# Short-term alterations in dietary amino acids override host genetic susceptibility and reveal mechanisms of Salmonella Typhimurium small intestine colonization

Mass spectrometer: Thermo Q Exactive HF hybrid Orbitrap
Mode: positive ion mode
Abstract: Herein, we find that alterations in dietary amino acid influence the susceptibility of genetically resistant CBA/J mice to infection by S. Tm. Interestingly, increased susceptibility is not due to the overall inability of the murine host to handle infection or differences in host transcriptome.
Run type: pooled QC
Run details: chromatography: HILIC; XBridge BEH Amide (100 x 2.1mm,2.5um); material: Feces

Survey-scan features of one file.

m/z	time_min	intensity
265.0155	10.47	9.3e6
169.0458	10.47	4.2e6
110.0086	10.53	1.6e7
110.0086	10.53	1.6e7
110.0086	10.54	1.4e7
110.0086	10.55	1.0e7
310.1687	10.61	1.7e7
309.1653	10.63	1.3e8
472.2821	10.66	6.0e6
312.1776	10.72	7.4e6
304.1502	10.79	4.5e6
337.1715	10.79	8.4e6
318.1294	10.79	6.9e6
487.1656	10.79	3.9e6
684.2552	10.80	1.4e8
505.1761	10.80	7.8e6
76.0267	10.80	4.8e6
438.2081	10.85	5.7e6
284.1716	10.86	1.6e7
146.1652	10.87	9.0e6
499.2244	10.88	4.0e6
146.1652	10.90	9.8e6
146.1652	11.05	8.0e6
303.2138	11.09	6.1e6
471.2184	11.12	1.7e7
275.2077	11.13	8.6e6
84.9601	11.15	5.4e6
125.9861	11.16	1.8e7
84.9601	11.16	8.1e6
146.1652	11.18	7.9e6
125.9862	11.19	2.9e7
84.9601	11.19	1.3e7
255.9440	11.20	5.1e6
125.9862	11.20	3.1e7
84.9601	11.21	1.3e7
214.9176	11.21	5.2e6
143.9969	11.21	4.1e6
84.9601	11.21	1.3e7
167.0128	11.22	1.3e7
125.9862	11.23	2.8e7
